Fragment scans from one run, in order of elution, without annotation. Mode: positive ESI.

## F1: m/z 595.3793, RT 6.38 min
139.072: 0.057
144.090: 0.054
155.068: 0.052
169.124: 0.051
171.068: 0.051
173.125: 0.051
175.121: 0.053
191.026: 0.062
212.070: 0.069
228.162: 0.060
233.113: 0.050
243.111: 0.048
246.105: 0.059
256.013: 0.048
297.243: 0.063
305.124: 0.048
331.170: 0.048
372.157: 0.050
375.265: 0.057
385.232: 0.117
504.315: 0.052
510.268: 0.054
583.345: 0.055
591.400: 0.060
593.100: 0.051
593.308: 0.053
593.478: 0.070
595.380: 1.000

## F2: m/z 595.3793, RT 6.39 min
123.114: 0.037
142.062: 0.040
155.073: 0.042
171.060: 0.044
172.064: 0.036
178.112: 0.040
183.095: 0.041
201.127: 0.041
221.105: 0.040
223.128: 0.036
229.110: 0.040
241.040: 0.045
263.192: 0.036
267.992: 0.039
303.132: 0.035
320.224: 0.043
331.167: 0.036
332.162: 0.044
377.149: 0.036
385.241: 0.061
415.241: 0.042
434.732: 0.036
463.162: 0.042
499.077: 0.040
523.283: 0.036
557.100: 0.035
592.872: 0.036
595.379: 1.000

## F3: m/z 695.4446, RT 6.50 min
151.035: 0.102
174.027: 0.095
211.061: 0.087
217.099: 0.093
229.081: 0.261
233.115: 0.093
251.111: 0.084
263.124: 0.112
263.228: 0.070
281.126: 0.069
327.240: 0.080
335.192: 0.157
341.215: 0.102
348.151: 0.084
359.180: 0.074
359.218: 0.341
361.234: 0.238
362.234: 0.073
364.184: 0.104
381.199: 0.150
382.714: 0.139
383.220: 0.171
385.234: 1.000
386.235: 0.154
435.210: 0.079
443.213: 0.094
692.443: 0.074
695.438: 0.132

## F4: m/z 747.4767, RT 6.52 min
207.096: 0.123
337.234: 0.184
353.199: 0.040
385.234: 1.000
386.236: 0.236
387.246: 0.087

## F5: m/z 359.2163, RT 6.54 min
139.117: 0.091
141.079: 0.099
142.161: 0.084
147.087: 0.079
155.105: 0.180
155.152: 0.088
169.069: 0.087
193.083: 1.000
197.067: 0.090
211.060: 0.099
213.167: 0.082
217.077: 0.132
229.079: 0.524
230.128: 0.103
233.112: 0.118
260.246: 0.084
319.223: 0.129
320.716: 0.081
321.258: 0.079
326.220: 0.087
327.232: 0.081
335.188: 0.292
336.193: 0.117
341.201: 0.344
353.200: 0.317
357.198: 0.079
357.279: 0.136
359.217: 0.295

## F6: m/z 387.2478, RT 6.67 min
107.085: 0.050
113.068: 0.053
117.071: 0.048
121.102: 0.049
133.064: 0.046
160.076: 0.051
171.118: 0.046
186.000: 0.061
186.162: 0.061
201.108: 0.055
202.912: 0.047
218.100: 0.046
234.093: 0.061
241.204: 0.050
251.126: 0.050
263.099: 0.056
274.162: 0.050
293.246: 0.050
331.671: 0.058
343.223: 0.064
345.182: 0.115
353.253: 0.054
358.709: 0.052
360.676: 0.047
362.704: 0.049
363.185: 0.050
385.234: 0.683
387.249: 1.000

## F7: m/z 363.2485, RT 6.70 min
111.042: 0.037
123.078: 0.035
135.116: 0.034
138.904: 0.060
161.128: 0.035
173.102: 0.044
184.082: 0.043
195.091: 0.035
205.164: 0.036
206.157: 0.034
225.044: 0.035
225.163: 0.037
226.141: 0.034
247.084: 0.034
253.168: 0.042
255.040: 0.034
269.229: 0.046
281.191: 0.035
284.164: 0.039
286.307: 0.150
301.223: 0.034
321.236: 0.037
324.207: 0.037
342.213: 0.035
354.189: 0.036
360.245: 0.035
361.231: 0.048
363.249: 1.000

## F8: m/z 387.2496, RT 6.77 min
119.080: 0.011
121.104: 0.010
137.071: 0.010
158.113: 0.009
180.915: 0.011
185.137: 0.012
185.999: 0.010
217.082: 0.011
220.999: 0.010
222.825: 0.009
233.112: 0.009
250.162: 0.010
257.138: 0.009
263.126: 0.010
280.109: 0.013
292.136: 0.012
297.789: 0.009
309.199: 0.011
310.989: 0.009
326.098: 0.011
347.190: 0.009
353.235: 0.009
369.245: 0.010
374.126: 0.010
384.220: 0.016
385.233: 0.119
385.283: 0.025
387.250: 1.000

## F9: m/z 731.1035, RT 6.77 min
155.110: 0.083
168.214: 0.070
177.044: 0.066
183.001: 0.058
211.043: 0.061
229.129: 0.055
273.145: 0.105
278.227: 0.064
279.197: 0.055
298.136: 0.066
312.166: 0.058
321.116: 0.118
322.114: 0.090
351.055: 0.167
353.054: 0.131
387.257: 0.070
400.030: 0.394
401.038: 0.576
402.031: 0.323
403.036: 0.508
404.038: 0.106
405.035: 0.075
483.244: 0.055
656.077: 0.058
693.870: 0.079
698.237: 0.071
729.105: 0.483
731.103: 1.000

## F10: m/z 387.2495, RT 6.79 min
119.081: 0.012
141.122: 0.010
146.029: 0.010
160.117: 0.011
176.079: 0.011
183.025: 0.010
185.131: 0.011
200.067: 0.012
201.144: 0.011
210.119: 0.013
247.136: 0.010
269.892: 0.010
275.155: 0.010
279.091: 0.011
284.144: 0.011
289.113: 0.011
307.258: 0.010
308.253: 0.015
309.244: 0.010
327.231: 0.011
343.193: 0.010
369.367: 0.014
371.263: 0.011
372.253: 0.015
377.667: 0.010
385.234: 0.173
385.289: 0.035
387.250: 1.000

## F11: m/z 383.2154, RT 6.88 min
107.968: 0.426
116.993: 0.417
136.085: 0.380
173.055: 0.398
183.974: 0.500
201.085: 0.407
203.145: 0.556
210.142: 0.426
211.150: 0.454
217.082: 0.380
221.088: 0.389
245.120: 0.491
253.117: 0.417
255.132: 0.380
256.140: 0.806
256.163: 0.574
257.110: 0.380
279.137: 0.481
303.122: 0.417
305.201: 0.435
306.256: 0.500
322.279: 0.444
323.129: 0.426
351.240: 0.472
356.237: 0.500
367.219: 1.000
381.193: 0.417
383.215: 0.879

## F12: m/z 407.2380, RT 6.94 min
119.082: 0.043
123.120: 0.048
133.095: 0.042
143.093: 0.048
147.084: 0.043
159.119: 0.083
175.021: 0.043
194.955: 0.043
215.104: 0.042
223.120: 0.041
226.090: 0.040
226.153: 0.038
227.124: 0.048
241.071: 0.040
247.009: 0.042
260.080: 0.040
297.094: 0.040
313.166: 0.046
342.221: 0.038
347.253: 0.043
353.231: 0.043
369.146: 0.043
379.220: 0.039
388.190: 0.038
399.199: 0.045
404.252: 0.053
405.262: 0.118
407.238: 1.000

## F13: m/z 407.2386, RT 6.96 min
109.023: 0.077
109.065: 0.075
115.073: 0.079
147.115: 0.079
169.073: 0.087
179.036: 0.075
189.169: 0.087
202.105: 0.082
209.062: 0.082
215.148: 0.089
239.094: 0.075
251.145: 0.075
281.074: 0.108
286.089: 0.070
286.184: 0.082
293.185: 0.070
326.142: 0.084
327.124: 0.077
341.208: 0.072
351.188: 0.094
365.290: 0.073
371.704: 0.084
376.230: 0.084
376.261: 0.082
387.179: 0.079
387.261: 0.073
405.259: 0.140
407.239: 1.000

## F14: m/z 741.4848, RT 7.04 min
377.229: 1.000
378.233: 0.257
379.233: 0.043
385.236: 0.076
387.249: 0.379
388.251: 0.129
389.233: 0.042

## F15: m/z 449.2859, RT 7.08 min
163.069: 0.038
208.076: 0.041
211.066: 0.045
215.919: 0.040
231.103: 0.047
233.144: 0.051
275.125: 0.055
277.000: 0.042
305.083: 0.046
319.130: 0.044
321.229: 0.040
327.152: 0.039
337.230: 0.047
338.241: 0.041
348.252: 0.045
369.240: 0.046
370.248: 0.042
382.868: 0.042
383.137: 0.041
388.339: 0.050
392.168: 0.059
401.209: 0.047
403.281: 0.044
431.274: 0.176
432.279: 0.077
446.353: 0.049
447.271: 0.051
449.287: 1.000

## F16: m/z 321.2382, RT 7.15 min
112.939: 0.026
121.110: 0.026
123.087: 0.027
127.064: 0.034
128.067: 0.027
133.102: 0.026
136.085: 0.029
162.971: 0.045
177.166: 0.038
179.139: 0.027
182.928: 0.027
183.117: 0.026
209.943: 0.032
214.912: 0.026
240.994: 0.026
241.121: 0.030
249.134: 0.026
259.169: 0.033
261.214: 0.034
277.182: 0.096
297.007: 0.029
297.168: 0.031
303.157: 0.034
305.248: 0.055
316.163: 0.027
319.188: 0.027
319.222: 0.141
321.239: 1.000

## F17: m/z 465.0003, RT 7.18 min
175.082: 0.090
202.040: 0.095
209.062: 0.086
211.075: 0.079
242.278: 0.142
246.971: 0.081
254.116: 0.076
281.059: 0.111
300.071: 0.083
303.157: 0.152
304.236: 0.100
351.013: 0.078
353.052: 0.109
381.246: 0.086
383.023: 0.079
383.076: 0.195
385.024: 0.147
387.246: 0.093
388.084: 0.078
391.231: 0.076
395.822: 0.076
407.211: 0.083
425.253: 0.078
463.002: 0.703
463.162: 0.124
463.274: 0.154
463.300: 0.192
465.000: 1.000

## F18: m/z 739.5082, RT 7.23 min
345.202: 1.000
346.204: 0.210
417.294: 0.576
418.299: 0.149
419.299: 0.040

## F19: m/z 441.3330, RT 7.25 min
60.980: 0.102
106.064: 0.104
121.099: 0.087
128.116: 0.087
143.083: 0.132
144.090: 0.100
147.125: 0.094
158.109: 0.096
159.091: 0.096
164.151: 0.085
170.125: 0.085
192.993: 0.089
199.148: 0.087
229.120: 0.085
293.226: 0.085
329.132: 0.087
335.200: 0.104
341.215: 0.092
345.198: 0.155
363.042: 0.087
365.267: 0.091
365.300: 0.094
370.250: 0.104
381.307: 0.100
387.081: 0.094
407.328: 0.087
435.754: 0.087
441.333: 1.000

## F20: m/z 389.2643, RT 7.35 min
121.099: 0.053
126.131: 0.057
133.101: 0.059
149.025: 0.116
159.073: 0.067
161.093: 0.058
161.123: 0.059
186.137: 0.058
207.033: 0.060
220.136: 0.057
238.166: 0.055
267.100: 0.065
273.143: 0.094
274.136: 0.053
276.096: 0.053
287.154: 0.067
299.127: 0.063
302.215: 0.053
307.225: 0.094
314.198: 0.064
326.206: 0.072
351.067: 0.076
360.188: 0.062
369.230: 0.072
386.239: 0.096
386.286: 0.067
387.249: 0.195
389.264: 1.000

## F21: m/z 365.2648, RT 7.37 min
133.104: 0.102
134.102: 0.098
135.081: 0.096
139.036: 0.224
149.095: 0.215
155.110: 0.094
158.965: 0.093
190.875: 0.119
191.144: 0.094
203.931: 0.102
222.157: 0.169
222.184: 0.094
235.163: 0.104
239.094: 0.111
251.160: 0.169
252.162: 0.098
263.160: 0.902
264.163: 0.131
286.308: 0.120
287.313: 0.156
297.195: 0.102
307.259: 0.113
319.185: 0.130
319.230: 0.128
347.251: 0.306
363.193: 0.104
363.238: 0.165
365.266: 1.000

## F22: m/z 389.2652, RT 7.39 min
97.063: 0.055
107.087: 0.064
125.062: 0.060
136.031: 0.057
155.105: 0.063
160.119: 0.059
167.063: 0.066
180.089: 0.055
193.081: 0.055
201.124: 0.063
206.099: 0.063
246.127: 0.058
271.126: 0.056
273.149: 0.127
285.137: 0.139
289.137: 0.055
301.168: 0.053
304.128: 0.058
312.152: 0.056
323.312: 0.056
326.109: 0.060
329.173: 0.074
351.057: 0.067
369.250: 0.121
377.323: 0.063
381.681: 0.056
387.247: 0.423
389.265: 1.000

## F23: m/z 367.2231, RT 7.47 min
105.070: 0.038
109.100: 0.036
110.975: 0.038
153.131: 0.073
160.054: 0.038
169.122: 0.051
187.145: 0.043
194.128: 0.046
220.931: 0.043
223.128: 0.066
225.172: 0.033
227.156: 0.034
235.131: 0.635
235.233: 0.053
236.133: 0.108
237.140: 0.053
259.172: 0.035
269.941: 0.042
286.309: 0.050
287.319: 0.086
291.103: 0.036
294.249: 0.035
319.227: 0.062
330.255: 0.041
331.260: 0.096
365.132: 0.040
365.265: 0.211
367.223: 1.000

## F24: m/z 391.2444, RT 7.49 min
120.970: 0.022
169.060: 0.020
175.113: 0.020
179.915: 0.019
180.089: 0.019
187.170: 0.018
188.092: 0.022
220.139: 0.019
221.176: 0.020
226.042: 0.019
233.098: 0.019
244.062: 0.025
250.174: 0.022
262.180: 0.039
263.173: 0.033
295.190: 0.019
303.192: 0.023
323.252: 0.019
337.861: 0.020
343.224: 0.024
352.864: 0.021
354.223: 0.019
361.209: 0.020
367.679: 0.019
374.301: 0.031
378.840: 0.019
389.266: 0.171
391.245: 1.000

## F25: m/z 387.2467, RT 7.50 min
72.922: 0.277
105.003: 0.296
109.071: 0.283
111.042: 0.283
137.057: 0.453
147.081: 0.296
151.077: 0.346
169.985: 0.377
183.109: 0.277
185.131: 0.314
197.053: 0.358
201.059: 0.283
231.178: 0.314
245.114: 0.321
249.184: 0.277
258.116: 0.277
277.178: 1.000
303.168: 0.283
309.930: 0.283
317.693: 0.283
341.168: 0.428
348.237: 0.340
357.673: 0.283
367.201: 0.283
369.243: 0.277
385.230: 0.333
385.285: 0.490
387.249: 0.943

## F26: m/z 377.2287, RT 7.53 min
107.083: 0.088
124.078: 0.066
129.064: 0.066
221.141: 0.075
251.186: 0.070
267.097: 0.056
275.198: 0.064
277.172: 0.054
279.134: 0.061
292.139: 0.057
302.246: 0.067
307.127: 0.057
309.230: 0.059
313.137: 0.057
317.988: 0.059
329.207: 0.060
331.240: 0.075
331.272: 0.059
338.183: 0.056
341.165: 0.064
343.219: 0.053
374.235: 0.051
375.181: 0.051
375.250: 0.111
377.228: 1.000

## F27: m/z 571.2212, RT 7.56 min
161.022: 0.039
201.135: 0.042
220.934: 0.040
221.096: 0.039
226.114: 0.047
229.133: 0.041
251.129: 0.043
251.173: 0.055
264.148: 0.055
269.107: 0.041
351.053: 0.041
353.059: 0.089
376.002: 0.043
383.029: 0.048
390.892: 0.051
395.711: 0.042
439.133: 0.046
450.977: 0.042
451.323: 0.045
453.122: 0.042
471.871: 0.047
483.213: 0.041
489.301: 0.100
490.300: 0.059
540.526: 0.042
569.224: 0.768
569.355: 0.075
571.221: 1.000

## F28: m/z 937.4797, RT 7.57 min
391.244: 1.000
392.250: 0.222
569.219: 0.068
571.224: 0.126
572.226: 0.042
573.059: 0.076

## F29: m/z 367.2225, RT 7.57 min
112.994: 0.059
125.060: 0.065
131.082: 0.065
137.060: 0.298
139.110: 0.058
147.112: 0.068
155.040: 0.054
161.096: 0.058
175.112: 0.059
175.145: 0.072
187.105: 0.058
204.187: 0.055
217.058: 0.056
249.179: 0.159
265.078: 0.058
277.179: 1.000
278.184: 0.114
283.095: 0.055
287.231: 0.052
287.310: 0.097
301.952: 0.060
305.243: 0.058
309.293: 0.065
323.219: 0.083
323.927: 0.054
364.244: 0.058
364.848: 0.084
367.222: 0.139

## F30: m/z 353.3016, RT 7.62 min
147.118: 0.074
149.139: 0.062
150.954: 0.078
159.031: 0.062
179.099: 0.061
183.071: 0.068
218.168: 0.064
267.160: 0.635
271.155: 0.062
271.194: 0.061
273.177: 0.288
277.178: 0.255
278.180: 0.072
283.322: 0.062
285.175: 0.442
292.204: 0.067
303.183: 0.145
305.264: 0.079
314.213: 0.120
316.276: 0.084
331.142: 0.062
332.221: 0.132
332.294: 0.062
333.221: 0.167
335.297: 0.067
341.293: 0.069
349.191: 0.068
353.302: 1.000

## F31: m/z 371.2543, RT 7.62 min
91.055: 0.081
130.979: 0.081
131.961: 0.081
137.060: 0.115
141.072: 0.130
141.957: 0.083
142.081: 0.098
144.983: 0.081
146.982: 0.102
165.162: 0.079
175.013: 0.090
211.138: 0.092
212.070: 0.113
240.132: 0.111
247.102: 0.083
257.189: 0.088
274.176: 0.083
277.179: 0.427
278.187: 0.083
303.177: 0.086
304.176: 0.096
314.286: 0.092
324.103: 0.086
341.069: 0.098
346.163: 0.109
360.774: 0.096
369.240: 0.679
371.254: 1.000

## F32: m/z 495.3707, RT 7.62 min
121.108: 0.100
187.048: 0.110
229.215: 0.335
248.187: 0.220
251.214: 0.102
257.198: 0.120
258.202: 0.114
266.198: 0.184
267.162: 1.000
268.164: 0.308
269.176: 0.104
275.204: 0.186
277.706: 0.118
285.173: 0.610
286.172: 0.129
303.185: 0.139
304.185: 0.135
356.684: 0.116
362.293: 0.410
362.792: 0.186
371.299: 0.410
371.801: 0.114
372.297: 0.186
380.305: 0.145
381.313: 0.149
381.805: 0.106
493.313: 0.579
495.373: 0.184

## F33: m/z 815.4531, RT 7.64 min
153.049: 0.093
183.060: 0.103
191.065: 0.106
198.044: 0.107
211.068: 0.103
265.099: 0.096
273.179: 0.094
278.107: 0.125
291.126: 0.134
306.109: 0.105
317.133: 0.094
335.111: 0.158
351.138: 0.120
375.146: 0.291
389.157: 0.198
401.198: 0.121
413.220: 0.105
429.184: 0.136
460.233: 0.099
477.206: 0.108
541.279: 0.093
557.305: 0.098
572.323: 0.092
669.342: 0.097
687.333: 0.136
781.449: 0.107
813.432: 0.343
815.453: 1.000

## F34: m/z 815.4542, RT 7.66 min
198.049: 0.086
211.055: 0.120
279.082: 0.072
334.132: 0.079
335.105: 0.075
351.140: 0.114
357.199: 0.100
363.185: 0.076
375.139: 0.103
377.156: 0.083
389.153: 0.083
391.283: 0.074
403.175: 0.073
417.175: 0.077
429.201: 0.073
431.197: 0.075
433.293: 0.082
440.769: 0.073
463.182: 0.086
469.211: 0.107
541.267: 0.109
575.278: 0.077
629.346: 0.106
727.365: 0.082
781.445: 0.090
799.446: 0.086
813.438: 0.324
815.449: 1.000

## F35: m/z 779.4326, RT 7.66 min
311.154: 0.115
347.143: 0.166
362.157: 0.113
373.159: 0.109
373.200: 0.166
375.178: 0.127
387.174: 0.131
429.225: 0.123
453.232: 0.127
468.240: 0.121
492.717: 0.115
495.239: 0.111
511.266: 0.146
535.265: 0.125
541.277: 0.137
565.303: 0.150
571.290: 0.119
575.296: 0.135
581.306: 0.164
591.627: 0.131
621.345: 0.150
694.359: 0.117
733.389: 0.168
763.415: 0.137
776.471: 0.117
777.423: 0.189
777.437: 0.141
779.432: 1.000

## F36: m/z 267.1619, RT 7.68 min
95.088: 0.075
103.074: 0.058
109.100: 0.091
123.116: 0.050
133.104: 0.063
135.134: 0.069
137.138: 0.082
145.100: 0.058
147.113: 0.058
155.147: 0.047
160.018: 0.063
167.145: 0.050
186.110: 0.061
208.118: 0.066
211.202: 0.323
220.254: 0.063
221.005: 0.050
229.095: 0.059
229.215: 1.000
229.268: 0.082
241.086: 0.058
242.150: 0.059
247.225: 0.155
249.187: 0.059
265.144: 0.057
267.164: 0.141

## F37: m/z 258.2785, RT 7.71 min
50.986: 0.084
114.133: 0.055
116.087: 0.090
119.084: 0.077
151.040: 0.065
168.139: 0.065
168.995: 0.058
169.072: 0.066
173.089: 0.070
183.092: 0.058
184.074: 0.098
185.009: 0.076
188.988: 0.066
193.048: 0.065
203.184: 0.058
216.127: 0.079
220.937: 0.068
240.262: 0.058
241.272: 0.063
242.184: 0.074
248.004: 0.062
256.263: 0.472
258.277: 1.000

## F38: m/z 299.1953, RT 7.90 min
50.017: 0.052
107.087: 0.054
112.124: 0.039
129.048: 0.039
140.140: 0.044
151.071: 0.040
159.123: 0.053
167.141: 0.043
169.155: 0.068
169.220: 0.046
171.177: 0.038
177.157: 0.040
195.116: 0.048
219.211: 0.038
221.221: 0.044
223.095: 0.039
234.135: 0.050
237.219: 0.080
238.225: 0.090
239.158: 0.039
240.240: 0.050
245.148: 0.042
255.227: 0.043
272.116: 0.041
279.230: 0.041
281.252: 0.039
297.246: 0.051
299.195: 1.000

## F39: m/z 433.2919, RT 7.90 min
121.066: 0.080
134.958: 0.075
158.958: 0.092
168.093: 0.094
191.152: 0.082
249.156: 0.075
275.072: 0.080
283.184: 0.075
293.174: 0.139
294.207: 0.108
295.164: 0.092
299.191: 0.137
300.197: 0.075
308.138: 0.076
319.202: 0.090
339.299: 0.078
354.142: 0.090
354.668: 0.080
367.022: 0.086
368.805: 0.082
394.152: 0.110
398.327: 0.086
412.326: 0.092
415.283: 0.078
424.297: 0.092
431.137: 0.100
431.282: 0.110
433.292: 1.000

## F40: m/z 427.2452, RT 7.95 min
143.081: 0.029
147.983: 0.032
157.156: 0.030
177.163: 0.039
181.099: 0.034
185.132: 0.036
201.161: 0.036
226.956: 0.050
234.125: 0.035
237.076: 0.030
239.125: 0.034
293.179: 0.036
296.208: 0.031
301.138: 0.046
313.267: 0.031
315.119: 0.032
317.101: 0.035
329.261: 0.031
342.072: 0.045
344.229: 0.034
350.275: 0.035
371.193: 0.044
381.280: 0.033
398.129: 0.032
408.311: 0.041
409.301: 0.038
412.302: 0.034
427.243: 1.000

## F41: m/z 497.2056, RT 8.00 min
415.280: 1.000
416.285: 0.327
417.288: 0.054
494.565: 0.196
495.208: 0.084
495.566: 0.076
497.207: 0.053

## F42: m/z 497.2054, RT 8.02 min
197.086: 0.043
397.356: 0.044
415.281: 1.000
416.282: 0.223
417.286: 0.051
478.351: 0.041
494.563: 0.209
495.206: 0.065
495.569: 0.112
497.203: 0.076

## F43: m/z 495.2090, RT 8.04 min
226.951: 0.073
288.921: 0.081
415.280: 1.000
416.285: 0.522
417.287: 0.060
495.203: 0.163

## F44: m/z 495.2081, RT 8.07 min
145.097: 0.049
158.965: 0.049
415.281: 1.000
416.283: 0.224
495.209: 0.132

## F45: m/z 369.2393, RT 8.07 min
104.962: 0.070
142.083: 0.092
161.130: 0.149
201.158: 0.074
209.075: 0.079
226.084: 0.086
247.099: 0.069
266.154: 0.082
267.119: 0.070
268.164: 0.079
275.233: 0.064
277.179: 0.065
278.185: 0.065
281.178: 0.076
282.124: 0.077
282.180: 0.065
283.268: 0.077
289.245: 0.070
293.184: 0.074
295.195: 0.074
299.112: 0.079
299.197: 0.168
302.215: 0.065
304.273: 0.074
308.149: 0.069
310.282: 0.070
349.039: 0.067
369.238: 1.000

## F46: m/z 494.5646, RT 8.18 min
147.016: 0.070
209.136: 0.103
211.028: 0.107
242.279: 0.084
243.015: 0.079
259.236: 0.072
273.171: 0.081
288.916: 0.075
309.156: 0.075
341.708: 0.079
349.213: 0.075
369.210: 0.067
386.035: 0.079
395.049: 0.103
402.245: 0.068
411.195: 0.065
415.285: 0.240
416.284: 0.175
417.243: 0.067
430.270: 0.070
439.237: 0.068
449.701: 0.070
475.348: 0.070
491.057: 0.096
492.231: 0.070
492.324: 0.068
492.544: 0.074
494.566: 1.000

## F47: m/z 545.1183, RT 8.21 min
121.095: 0.063
136.047: 0.061
147.074: 0.053
147.108: 0.056
161.133: 0.057
169.085: 0.107
215.104: 0.092
216.115: 0.056
237.000: 0.056
273.150: 0.063
274.143: 0.098
337.081: 0.065
337.203: 0.066
386.982: 0.057
415.280: 0.234
442.488: 0.078
447.046: 0.061
463.195: 0.123
480.478: 0.053
490.475: 0.058
507.528: 0.093
521.490: 0.065
539.370: 0.055
541.831: 0.058
542.781: 0.080
543.119: 0.664
543.191: 0.065
545.117: 1.000

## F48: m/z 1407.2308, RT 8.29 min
713.111: 0.525
714.114: 0.199
715.109: 1.000
716.113: 0.279
717.109: 0.510
718.107: 0.195
719.107: 0.055
1407.233: 0.083

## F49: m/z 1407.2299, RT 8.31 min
713.110: 0.726
714.110: 0.214
715.109: 1.000
716.110: 0.473
717.107: 0.734
718.110: 0.149
719.109: 0.059
1405.231: 0.058
1407.230: 0.135

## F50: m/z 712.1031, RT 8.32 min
121.101: 0.115
161.017: 0.088
181.118: 0.091
231.138: 0.108
249.145: 0.429
250.148: 0.210
329.077: 0.088
331.067: 0.130
341.190: 0.084
364.225: 0.098
482.330: 0.096
543.543: 0.093
553.261: 0.692
554.256: 0.180
566.108: 0.086
633.185: 1.000
634.186: 0.328
635.187: 0.828
636.186: 0.104
637.184: 0.168
692.123: 0.108
693.126: 0.217
694.124: 0.126
695.127: 0.146
696.120: 0.098
708.036: 0.126
709.414: 0.094
710.154: 0.121

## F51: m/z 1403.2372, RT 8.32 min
288.923: 0.049
323.126: 0.041
498.450: 0.059
635.172: 0.064
712.311: 0.042
712.613: 0.044
713.111: 0.491
714.114: 0.214
714.182: 0.057
715.108: 1.000
716.110: 0.397
717.109: 0.394
718.107: 0.118
719.113: 0.106
864.354: 0.042

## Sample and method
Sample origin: Cyanobacteria
Instrument: maXis
Preparation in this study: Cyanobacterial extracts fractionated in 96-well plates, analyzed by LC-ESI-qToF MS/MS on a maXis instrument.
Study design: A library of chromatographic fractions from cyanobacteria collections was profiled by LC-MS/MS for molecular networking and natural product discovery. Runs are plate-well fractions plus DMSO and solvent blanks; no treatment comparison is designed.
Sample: method: LC-ESI-qToF MS/MS, maXis
Dataset: Cyanobacteria
Repository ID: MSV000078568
